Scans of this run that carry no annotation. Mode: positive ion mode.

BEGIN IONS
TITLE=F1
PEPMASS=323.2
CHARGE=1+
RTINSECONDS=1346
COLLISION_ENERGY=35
120.1 9
121.1 100
147.1 26
165.1 6
166.2 9
167.2 73
193.2 25
217.1 23
234.4 8
235.1 51
263.3 13
277.3 9
305.2 5
END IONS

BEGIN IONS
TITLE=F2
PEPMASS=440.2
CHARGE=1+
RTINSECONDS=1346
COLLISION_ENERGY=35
146.9 5
231.1 20
248.9 7
340.8 4
358.9 28
376.9 100
394.9 27
422.1 5
430.9 11
END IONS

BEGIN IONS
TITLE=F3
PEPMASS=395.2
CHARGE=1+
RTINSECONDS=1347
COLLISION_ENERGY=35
147.1 7
231.1 4
359.0 9
376.9 100
END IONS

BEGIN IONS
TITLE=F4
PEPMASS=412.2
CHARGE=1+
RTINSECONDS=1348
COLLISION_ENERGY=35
377.0 25
394.5 26
395.1 100
END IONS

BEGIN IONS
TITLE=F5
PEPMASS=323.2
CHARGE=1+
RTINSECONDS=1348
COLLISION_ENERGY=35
120.2 17
121.1 100
146.1 4
147.1 27
165.1 4
166.2 11
167.2 75
193.1 29
216.3 4
217.2 22
235.1 63
263.2 18
277.3 14
305.2 6
END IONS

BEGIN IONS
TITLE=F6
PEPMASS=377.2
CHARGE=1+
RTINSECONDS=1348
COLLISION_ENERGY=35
127.1 4
129.0 6
187.1 6
231.1 82
249.1 13
315.1 8
317.3 6
340.9 17
359.0 100
END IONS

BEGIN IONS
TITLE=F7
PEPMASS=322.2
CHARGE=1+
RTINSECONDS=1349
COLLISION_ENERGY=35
120.1 100
121.2 35
146.1 26
166.1 71
167.2 28
192.1 27
216.2 17
217.2 12
234.2 43
235.2 26
262.3 11
276.0 20
280.9 12
304.1 11
END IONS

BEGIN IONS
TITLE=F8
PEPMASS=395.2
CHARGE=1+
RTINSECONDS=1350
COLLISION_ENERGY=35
129.1 6
147.1 8
231.0 6
249.1 5
358.9 10
376.2 12
376.9 100
END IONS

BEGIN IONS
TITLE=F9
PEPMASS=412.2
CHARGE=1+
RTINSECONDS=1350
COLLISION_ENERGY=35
376.9 27
394.3 15
395.0 100
END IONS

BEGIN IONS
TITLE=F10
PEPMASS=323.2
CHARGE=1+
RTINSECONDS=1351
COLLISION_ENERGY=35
121.0 100
147.0 28
165.2 4
166.4 7
167.1 69
193.1 27
217.2 21
235.2 62
263.2 14
277.3 17
305.1 12
END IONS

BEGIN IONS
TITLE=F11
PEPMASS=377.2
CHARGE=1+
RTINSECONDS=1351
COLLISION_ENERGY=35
127.1 6
129.1 7
231.1 78
237.2 4
247.2 5
249.0 13
255.2 5
315.1 11
317.2 10
340.9 21
359.0 100
368.1 5
END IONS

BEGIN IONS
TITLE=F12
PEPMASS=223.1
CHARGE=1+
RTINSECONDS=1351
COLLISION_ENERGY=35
207.1 100
209.1 11
END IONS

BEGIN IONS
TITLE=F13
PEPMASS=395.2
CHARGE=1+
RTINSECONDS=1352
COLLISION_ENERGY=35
129.1 5
145.0 5
146.0 4
147.0 7
231.0 13
249.1 13
359.1 8
376.3 32
377.0 100
END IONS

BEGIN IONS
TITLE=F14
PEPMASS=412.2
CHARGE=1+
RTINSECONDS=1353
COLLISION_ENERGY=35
377.1 28
394.4 34
395.1 100
403.1 6
END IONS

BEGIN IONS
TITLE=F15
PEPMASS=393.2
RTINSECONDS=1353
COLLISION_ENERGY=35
127.1 18
145.0 100
149.0 8
150.1 5
218.2 5
249.2 6
323.7 8
333.2 5
347.0 6
352.0 8
375.2 14
383.6 9
384.2 5
386.2 7
END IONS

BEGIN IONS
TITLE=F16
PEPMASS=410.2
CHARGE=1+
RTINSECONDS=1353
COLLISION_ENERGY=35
127.1 21
145.1 5
368.6 4
373.7 5
374.9 21
391.7 13
392.7 100
400.9 9
END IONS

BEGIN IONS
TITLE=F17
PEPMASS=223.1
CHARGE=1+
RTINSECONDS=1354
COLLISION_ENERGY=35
207.1 100
209.1 11
END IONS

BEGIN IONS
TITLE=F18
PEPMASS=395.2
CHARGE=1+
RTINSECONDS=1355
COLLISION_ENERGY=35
129.2 5
230.9 20
248.5 6
249.1 18
359.1 4
376.1 20
376.8 100
END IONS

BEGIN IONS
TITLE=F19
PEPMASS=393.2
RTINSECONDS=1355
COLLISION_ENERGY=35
127.1 15
145.0 100
218.3 13
248.9 12
263.2 6
323.8 12
330.2 7
333.3 8
347.3 11
348.4 7
352.1 16
375.1 33
384.0 29
384.8 7
END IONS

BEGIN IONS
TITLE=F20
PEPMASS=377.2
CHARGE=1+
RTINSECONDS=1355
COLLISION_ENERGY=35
127.0 21
129.1 48
145.0 6
187.1 4
230.9 100
248.2 10
248.9 68
315.2 7
317.3 13
341.1 10
359.0 53
367.9 5
END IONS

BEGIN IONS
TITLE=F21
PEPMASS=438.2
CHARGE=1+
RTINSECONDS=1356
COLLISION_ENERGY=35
127.1 12
145.0 94
155.1 9
173.1 20
231.1 27
249.0 28
367.1 18
384.5 7
385.2 33
391.9 8
392.8 57
402.2 7
403.0 100
420.7 13
END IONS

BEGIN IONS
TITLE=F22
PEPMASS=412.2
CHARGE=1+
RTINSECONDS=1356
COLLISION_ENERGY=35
376.3 6
377.0 20
394.3 51
395.0 100
403.0 7
END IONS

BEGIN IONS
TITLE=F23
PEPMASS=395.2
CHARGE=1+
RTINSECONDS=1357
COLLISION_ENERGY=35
129.2 4
231.0 21
248.9 27
358.9 4
375.9 11
376.8 100
END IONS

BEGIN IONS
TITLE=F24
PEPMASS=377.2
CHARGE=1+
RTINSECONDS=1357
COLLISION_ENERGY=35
127.0 25
129.1 51
145.0 7
213.0 4
231.0 100
248.4 13
249.0 78
317.3 9
341.0 7
359.0 24
END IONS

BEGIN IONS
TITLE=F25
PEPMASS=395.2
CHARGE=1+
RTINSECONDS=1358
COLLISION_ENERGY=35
213.5 9
231.1 15
232.1 10
249.0 19
250.1 18
332.8 8
354.6 10
360.0 8
374.7 8
376.8 12
377.5 78
378.1 100
387.2 17
387.8 13
END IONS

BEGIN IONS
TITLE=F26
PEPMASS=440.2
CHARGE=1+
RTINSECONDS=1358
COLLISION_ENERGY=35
231.1 9
249.0 10
376.0 8
376.8 52
394.3 15
394.9 100
END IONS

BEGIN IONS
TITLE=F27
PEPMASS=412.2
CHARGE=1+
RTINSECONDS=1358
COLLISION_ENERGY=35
376.9 21
394.3 21
394.9 100
403.4 7
END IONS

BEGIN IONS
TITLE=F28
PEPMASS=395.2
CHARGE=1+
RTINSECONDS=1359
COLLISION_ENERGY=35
231.0 21
249.0 26
376.0 9
376.8 100
END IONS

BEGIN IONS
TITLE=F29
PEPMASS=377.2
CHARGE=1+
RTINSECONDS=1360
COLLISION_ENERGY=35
127.0 24
129.1 58
145.0 9
230.9 100
247.4 5
248.9 99
317.3 7
341.0 8
358.5 4
359.1 23
END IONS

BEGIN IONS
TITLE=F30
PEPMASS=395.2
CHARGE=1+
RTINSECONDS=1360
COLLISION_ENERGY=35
231.1 12
232.1 7
249.0 17
250.1 11
351.1 5
354.7 8
377.7 100
379.2 7
386.9 20
END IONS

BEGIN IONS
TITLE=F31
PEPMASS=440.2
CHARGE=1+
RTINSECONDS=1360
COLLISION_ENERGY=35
230.9 10
249.1 7
376.1 10
376.9 47
394.8 100
END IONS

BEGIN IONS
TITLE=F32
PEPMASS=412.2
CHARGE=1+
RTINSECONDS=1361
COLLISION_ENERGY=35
233.2 5
353.4 6
367.1 5
376.4 6
377.2 17
394.3 34
395.0 100
403.1 5
END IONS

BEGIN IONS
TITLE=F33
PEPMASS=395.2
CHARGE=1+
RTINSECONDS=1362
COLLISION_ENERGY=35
129.1 4
231.0 22
248.9 29
359.1 4
376.0 14
376.8 100
END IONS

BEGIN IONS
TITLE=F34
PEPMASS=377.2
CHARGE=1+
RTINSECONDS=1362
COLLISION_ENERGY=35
127.0 25
129.1 70
145.0 10
230.5 15
231.1 100
247.1 6
248.5 20
249.1 88
297.2 5
315.3 6
317.3 15
341.2 9
358.4 10
359.1 38
END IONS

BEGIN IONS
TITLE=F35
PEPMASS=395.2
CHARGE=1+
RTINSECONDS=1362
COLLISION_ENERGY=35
231.2 15
232.1 13
248.9 25
250.0 18
351.3 6
355.0 13
358.8 5
359.6 5
373.2 6
377.1 35
377.8 100
378.6 13
381.9 6
387.0 33
END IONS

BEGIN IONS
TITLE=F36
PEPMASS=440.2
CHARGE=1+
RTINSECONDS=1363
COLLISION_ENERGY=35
231.0 11
249.0 11
376.0 11
376.7 54
394.3 23
395.0 100
END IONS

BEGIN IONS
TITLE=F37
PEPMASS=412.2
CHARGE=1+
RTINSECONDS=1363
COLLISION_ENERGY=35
232.9 7
249.0 11
325.2 4
366.6 4
370.8 4
376.7 18
389.9 7
394.2 50
394.9 100
403.3 20
END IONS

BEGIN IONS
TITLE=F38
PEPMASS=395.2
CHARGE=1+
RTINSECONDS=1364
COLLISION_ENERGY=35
129.1 6
147.0 5
231.0 27
248.5 9
249.2 35
358.9 8
376.1 31
376.8 100
END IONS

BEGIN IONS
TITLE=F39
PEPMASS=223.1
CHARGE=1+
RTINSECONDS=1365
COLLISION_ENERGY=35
207.1 100
209.0 11
END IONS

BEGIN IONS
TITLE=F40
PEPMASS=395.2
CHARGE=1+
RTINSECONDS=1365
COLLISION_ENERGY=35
129.0 5
147.0 6
230.9 12
232.1 12
249.1 28
250.1 25
334.2 7
342.2 11
358.6 4
359.9 10
377.3 34
378.0 100
379.1 6
387.0 17
END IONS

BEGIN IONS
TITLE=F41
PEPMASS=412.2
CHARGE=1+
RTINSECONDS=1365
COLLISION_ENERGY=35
127.2 4
147.1 5
227.2 5
231.0 13
249.0 22
325.0 11
331.0 7
348.8 18
353.4 5
366.5 7
377.0 20
394.3 36
395.0 100
403.0 10
END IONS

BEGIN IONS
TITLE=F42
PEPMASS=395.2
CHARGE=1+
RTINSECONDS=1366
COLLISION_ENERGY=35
127.1 5
129.2 7
147.2 5
231.0 34
249.0 65
333.2 7
341.0 7
358.9 10
376.1 16
376.8 100
END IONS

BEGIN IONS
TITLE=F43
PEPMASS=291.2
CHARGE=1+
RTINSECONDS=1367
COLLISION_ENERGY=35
235.0 100
END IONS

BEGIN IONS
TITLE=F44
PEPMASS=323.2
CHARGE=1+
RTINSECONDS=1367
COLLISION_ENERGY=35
120.1 12
121.1 100
147.1 9
166.1 4
167.2 49
175.1 12
217.3 24
235.2 45
263.3 6
276.4 11
277.3 58
305.1 8
END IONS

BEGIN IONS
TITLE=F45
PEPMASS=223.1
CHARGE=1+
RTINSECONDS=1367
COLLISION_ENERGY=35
207.0 100
209.0 11
END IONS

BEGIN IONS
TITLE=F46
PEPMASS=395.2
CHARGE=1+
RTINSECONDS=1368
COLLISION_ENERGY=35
129.2 7
147.0 7
231.4 12
232.2 14
248.9 33
250.0 30
334.1 7
342.2 9
355.1 6
360.0 7
377.0 30
377.9 100
386.6 10
387.4 8
END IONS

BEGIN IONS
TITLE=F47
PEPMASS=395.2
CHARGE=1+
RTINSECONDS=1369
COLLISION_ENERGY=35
127.1 6
129.1 9
145.0 5
146.3 5
147.2 8
231.0 35
248.9 76
333.3 7
341.0 8
358.9 12
376.1 29
376.8 100
END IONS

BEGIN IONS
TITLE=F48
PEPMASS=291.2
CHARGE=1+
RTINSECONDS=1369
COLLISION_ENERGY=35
235.1 100
END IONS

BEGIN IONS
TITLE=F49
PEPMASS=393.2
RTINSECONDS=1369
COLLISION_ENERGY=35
127.0 26
145.0 92
213.1 4
230.9 4
249.1 6
323.2 4
339.0 4
357.1 22
374.4 9
375.0 100
END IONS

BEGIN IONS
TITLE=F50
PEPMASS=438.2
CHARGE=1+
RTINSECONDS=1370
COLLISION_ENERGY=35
127.1 7
145.0 56
357.0 16
375.0 42
392.9 100
END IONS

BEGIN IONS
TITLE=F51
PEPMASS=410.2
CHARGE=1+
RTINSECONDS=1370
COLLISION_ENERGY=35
375.0 6
392.3 12
392.9 100
END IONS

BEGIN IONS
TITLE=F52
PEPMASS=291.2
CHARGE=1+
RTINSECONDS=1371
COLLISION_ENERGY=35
235.0 100
END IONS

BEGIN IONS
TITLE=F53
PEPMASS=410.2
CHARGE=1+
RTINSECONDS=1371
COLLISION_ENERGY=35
375.2 5
392.3 13
393.0 100
END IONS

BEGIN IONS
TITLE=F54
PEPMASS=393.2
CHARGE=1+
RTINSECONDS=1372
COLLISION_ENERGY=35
127.2 22
145.1 72
249.0 6
357.2 18
375.0 100
END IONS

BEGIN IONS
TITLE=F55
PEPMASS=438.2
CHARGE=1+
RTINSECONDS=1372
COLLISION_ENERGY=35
127.2 6
145.0 47
231.1 4
357.0 18
374.4 6
375.1 43
392.9 100
END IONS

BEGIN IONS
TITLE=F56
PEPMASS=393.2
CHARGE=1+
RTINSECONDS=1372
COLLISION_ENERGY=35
127.0 8
129.1 6
145.1 14
146.0 6
147.0 12
231.0 26
249.0 56
333.1 6
341.2 5
358.9 10
376.2 22
376.9 100
END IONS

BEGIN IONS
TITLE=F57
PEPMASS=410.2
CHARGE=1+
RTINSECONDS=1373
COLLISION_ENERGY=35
375.1 6
392.4 16
393.0 100
END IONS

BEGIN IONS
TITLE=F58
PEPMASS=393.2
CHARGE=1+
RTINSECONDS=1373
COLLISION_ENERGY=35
127.2 22
145.0 78
249.1 4
357.1 23
374.5 12
375.1 100
END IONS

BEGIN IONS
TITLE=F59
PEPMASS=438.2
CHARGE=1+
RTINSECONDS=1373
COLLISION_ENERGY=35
127.1 6
145.0 48
356.5 5
357.2 15
375.0 49
392.9 100
END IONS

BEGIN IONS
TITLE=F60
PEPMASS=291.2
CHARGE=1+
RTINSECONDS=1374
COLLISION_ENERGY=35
235.1 100
END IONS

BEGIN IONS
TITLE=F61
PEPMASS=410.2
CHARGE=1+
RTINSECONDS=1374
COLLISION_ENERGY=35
393.2 15
394.0 100
END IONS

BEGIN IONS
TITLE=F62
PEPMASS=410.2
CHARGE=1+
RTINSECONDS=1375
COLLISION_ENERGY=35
375.1 4
392.3 18
392.9 100
END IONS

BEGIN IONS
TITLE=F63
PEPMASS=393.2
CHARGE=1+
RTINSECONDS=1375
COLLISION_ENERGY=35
127.1 18
145.0 73
249.0 5
357.0 20
375.1 100
END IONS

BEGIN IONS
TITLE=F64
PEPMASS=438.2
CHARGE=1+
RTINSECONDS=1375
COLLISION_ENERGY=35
127.1 7
145.1 54
213.0 5
231.0 4
249.0 4
357.1 22
375.0 58
392.4 20
393.0 100
END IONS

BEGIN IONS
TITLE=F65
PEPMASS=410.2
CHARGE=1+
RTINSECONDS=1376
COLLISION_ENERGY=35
375.9 6
393.4 35
394.0 100
END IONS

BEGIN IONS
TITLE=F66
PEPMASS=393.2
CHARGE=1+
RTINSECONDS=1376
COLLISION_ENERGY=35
127.0 7
128.2 4
144.4 4
145.1 30
146.0 21
358.2 12
376.1 100
379.4 6
384.9 13
END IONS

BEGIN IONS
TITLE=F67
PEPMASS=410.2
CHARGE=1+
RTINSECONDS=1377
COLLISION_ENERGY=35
392.9 100
END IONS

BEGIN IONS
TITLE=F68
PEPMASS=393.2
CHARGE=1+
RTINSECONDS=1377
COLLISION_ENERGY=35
127.1 20
145.0 77
231.1 5
249.0 6
356.9 19
374.9 100
END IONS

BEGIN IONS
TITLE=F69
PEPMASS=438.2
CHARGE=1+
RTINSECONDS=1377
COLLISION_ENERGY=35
127.1 7
145.1 50
357.0 22
374.9 51
392.9 100
END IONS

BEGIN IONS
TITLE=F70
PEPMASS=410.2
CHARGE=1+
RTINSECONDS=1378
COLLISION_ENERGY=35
376.2 5
393.3 25
394.0 100
END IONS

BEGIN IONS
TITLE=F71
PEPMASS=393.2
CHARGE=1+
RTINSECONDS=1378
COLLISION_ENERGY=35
127.1 11
128.0 11
145.0 48
146.0 35
357.3 4
358.1 12
375.5 33
376.1 100
384.9 12
END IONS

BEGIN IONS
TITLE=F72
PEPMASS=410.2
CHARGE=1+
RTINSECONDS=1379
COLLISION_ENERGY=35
375.0 4
392.9 100
END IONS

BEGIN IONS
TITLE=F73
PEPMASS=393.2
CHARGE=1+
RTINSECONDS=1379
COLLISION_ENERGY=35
127.1 19
145.0 64
249.0 5
357.0 20
374.9 100
END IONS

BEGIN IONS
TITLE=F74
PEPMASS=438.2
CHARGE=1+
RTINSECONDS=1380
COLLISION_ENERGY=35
127.1 7
145.0 55
357.0 23
374.5 7
375.1 46
392.3 15
393.0 100
402.9 10
END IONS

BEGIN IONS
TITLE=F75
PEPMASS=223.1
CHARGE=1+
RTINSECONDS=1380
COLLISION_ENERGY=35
207.1 100
209.0 11
END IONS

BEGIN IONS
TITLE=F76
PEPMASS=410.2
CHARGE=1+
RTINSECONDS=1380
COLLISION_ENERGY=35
376.1 4
393.3 30
394.0 100
END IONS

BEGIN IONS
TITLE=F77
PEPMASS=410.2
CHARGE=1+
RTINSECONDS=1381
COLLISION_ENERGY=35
392.8 100
END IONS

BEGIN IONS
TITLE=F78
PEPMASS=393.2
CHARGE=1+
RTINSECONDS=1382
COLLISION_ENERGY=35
127.0 23
145.1 94
231.0 5
249.0 8
339.2 5
357.0 34
375.0 100
384.2 5
END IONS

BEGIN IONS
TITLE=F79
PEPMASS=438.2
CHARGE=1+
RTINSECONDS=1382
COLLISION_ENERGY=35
127.1 5
145.1 47
357.1 22
375.0 42
391.6 5
392.9 100
402.4 5
403.1 9
END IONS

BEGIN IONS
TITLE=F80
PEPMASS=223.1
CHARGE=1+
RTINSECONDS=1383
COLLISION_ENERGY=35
207.1 100
209.0 12
END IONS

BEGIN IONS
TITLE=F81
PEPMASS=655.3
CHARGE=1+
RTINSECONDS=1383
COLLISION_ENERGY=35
609.3 11
637.1 100
END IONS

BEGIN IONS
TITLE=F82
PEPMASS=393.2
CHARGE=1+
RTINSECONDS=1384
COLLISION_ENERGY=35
127.1 28
145.0 100
149.2 5
231.0 6
338.9 9
357.0 44
374.4 8
375.0 75
END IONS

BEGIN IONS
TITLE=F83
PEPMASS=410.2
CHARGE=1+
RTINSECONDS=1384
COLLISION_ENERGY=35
392.9 100
END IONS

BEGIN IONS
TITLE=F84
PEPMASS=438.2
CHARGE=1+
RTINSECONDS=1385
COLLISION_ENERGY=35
127.1 5
145.0 46
339.1 5
357.0 21
374.9 29
392.8 100
402.9 4
END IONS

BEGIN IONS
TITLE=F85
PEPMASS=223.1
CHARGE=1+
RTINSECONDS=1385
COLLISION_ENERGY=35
207.1 100
209.1 10
END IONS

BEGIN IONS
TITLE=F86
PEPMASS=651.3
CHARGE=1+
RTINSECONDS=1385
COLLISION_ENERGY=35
605.3 10
633.2 100
END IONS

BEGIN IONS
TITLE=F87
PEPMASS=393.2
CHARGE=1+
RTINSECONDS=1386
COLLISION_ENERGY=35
127.0 28
145.0 100
231.2 6
339.1 8
356.9 48
374.9 71
END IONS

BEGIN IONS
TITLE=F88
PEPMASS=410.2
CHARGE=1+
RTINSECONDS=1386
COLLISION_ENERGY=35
392.3 15
392.9 100
END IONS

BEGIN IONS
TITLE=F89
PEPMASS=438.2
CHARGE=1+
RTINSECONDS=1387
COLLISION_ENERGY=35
127.1 5
145.1 43
339.1 5
357.1 18
374.9 27
392.8 100
END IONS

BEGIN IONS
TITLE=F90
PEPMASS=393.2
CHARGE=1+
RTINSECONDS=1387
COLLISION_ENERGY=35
127.1 26
128.2 15
144.9 93
146.1 55
147.1 9
312.4 8
331.4 12
333.3 7
340.2 9
347.8 18
358.0 62
375.3 42
376.2 100
379.6 11
END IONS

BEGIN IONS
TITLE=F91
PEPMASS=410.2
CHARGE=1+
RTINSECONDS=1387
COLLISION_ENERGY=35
393.3 44
394.0 100
END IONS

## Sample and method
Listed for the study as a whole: Physcomitrium patens, blank sample
Instrument: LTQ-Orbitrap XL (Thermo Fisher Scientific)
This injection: tissue: gametophore; organism: Physcomitrium patens; strain: Gransden; treatment: 15N treatment
Project: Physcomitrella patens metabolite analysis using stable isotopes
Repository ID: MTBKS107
